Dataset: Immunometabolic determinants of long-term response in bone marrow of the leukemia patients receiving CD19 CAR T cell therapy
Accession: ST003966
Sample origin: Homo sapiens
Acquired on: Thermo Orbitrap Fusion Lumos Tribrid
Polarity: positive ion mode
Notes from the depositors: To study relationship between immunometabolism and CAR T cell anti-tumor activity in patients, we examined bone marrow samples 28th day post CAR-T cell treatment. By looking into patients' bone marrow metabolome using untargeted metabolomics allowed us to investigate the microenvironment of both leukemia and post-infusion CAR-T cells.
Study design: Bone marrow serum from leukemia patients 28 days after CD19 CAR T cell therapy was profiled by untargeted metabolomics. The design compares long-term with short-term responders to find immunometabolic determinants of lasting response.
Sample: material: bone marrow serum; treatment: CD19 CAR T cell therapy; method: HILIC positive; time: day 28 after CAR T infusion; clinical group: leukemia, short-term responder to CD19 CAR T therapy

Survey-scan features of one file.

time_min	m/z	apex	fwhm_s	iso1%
5.28	78.175	4.1e5	3	-
5.28	725.556	3.2e5	3	61
5.28	578.393	2.9e5	9	-
5.28	78.176	2.2e5	3	-
5.28	77.952	1.8e5	3	-
5.29	311.131	7.2e5	5	-
5.29	338.233	3.4e5	7	-
5.29	77.951	3.1e5	3	-
5.29	723.541	2.6e5	3	-
5.30	175.087	4.8e5	21	-
5.30	313.128	2.6e5	3	-
5.30	228.207	1.8e5	3	-
5.30	457.305	1.7e5	10	-
5.31	271.093	1.1e6	10	-
5.31	97.076	8.5e5	10	-
5.31	330.264	7.2e5	9	-
5.31	139.050	1.6e5	9	-
5.32	482.360	1.6e6	15	31
5.32	129.102	6.9e5	29	-
5.32	248.128	1.9e5	4	-
5.32	80.049	1.8e5	10	-
5.32	414.322	1.7e5	6	-
5.33	356.279	1.4e6	5	22
5.33	508.376	1.4e6	8	29
5.33	120.081	1.2e6	31	-
5.33	502.292	1.1e6	55	-
5.33	469.312	8.3e5	14	27
5.33	479.296	5.6e5	14	-
5.33	661.528	3.2e5	3	-
5.33	238.192	1.9e5	11	-
5.33	302.196	1.9e5	8	-
5.34	366.264	1.1e6	4	22
5.34	647.512	8.1e5	3	42
5.34	234.043	3.8e5	7	-
5.34	180.088	3.6e5	7	-
5.34	127.087	2.0e5	17	-
5.34	163.050	1.8e5	9	-
5.34	534.296	1.6e5	3	-
5.35	114.066	1.8e6	2	-
5.35	158.129	4.5e5	13	-
5.35	217.105	4.1e5	4	-
5.35	261.131	1.8e5	5	-
5.35	313.221	1.6e5	6	-
5.36	480.308	1.2e6	37	-
5.36	506.360	1.0e6	3	-
5.36	312.131	6.6e5	7	-
5.36	494.360	5.3e5	4	-
5.36	137.107	2.9e5	11	-
5.36	115.123	2.7e5	25	-
5.36	166.072	2.3e5	6	-
5.37	141.066	4.6e5	14	-
5.37	82.053	2.8e5	17	-
5.37	236.176	1.9e5	9	-
5.37	458.296	1.6e5	6	-
5.38	340.248	1.5e6	4	22
5.38	412.306	3.8e5	5	-
5.38	444.380	2.7e5	9	-
5.39	302.215	1.5e6	3	23
5.39	196.144	4.3e5	29	-
5.39	190.097	2.0e5	5	-
5.39	578.254	1.8e5	7	-
5.39	262.192	1.7e5	15	-
5.40	478.293	1.8e6	33	-
5.40	158.154	1.6e6	13	12
5.40	343.295	3.4e5	5	-
5.40	187.098	3.1e5	9	-
5.40	169.061	2.8e5	36	-
5.40	160.087	2.3e5	8	-
5.40	240.232	2.0e5	5	-
5.40	207.124	1.6e5	7	-
5.41	98.984	9.4e5	7	-
5.41	552.402	5.1e5	3	-
5.41	88.051	1.9e5	7	-
5.42	572.370	1.1e6	4	43
5.42	125.000	8.5e5	6	-
5.42	102.128	7.3e5	12	-
5.42	219.057	6.9e5	23	-
5.42	300.200	4.0e5	3	-
5.42	165.139	3.1e5	5	-
5.42	330.228	2.3e5	4	-
5.43	550.386	1.6e6	3	-
5.43	538.386	7.0e5	3	-
5.43	130.065	5.4e5	7	-
5.43	118.086	3.7e5	24	-
5.43	172.087	2.1e5	6	-
5.44	315.236	1.3e6	6	-
5.44	386.290	8.3e5	8	35
5.44	152.047	2.7e5	4	-
5.44	455.296	2.0e5	11	-
5.45	548.368	1.7e6	3	34
5.45	338.233	8.1e5	5	-
5.45	536.371	7.0e5	3	-
5.45	384.274	3.8e5	3	-
5.45	540.366	3.3e5	6	-
5.45	131.095	3.0e5	3	-
5.45	182.129	1.8e5	5	-
5.46	602.393	6.3e5	3	-
5.46	131.092	4.1e5	3	-
5.47	504.344	6.1e5	5	-
5.47	302.233	1.1e6	8	-
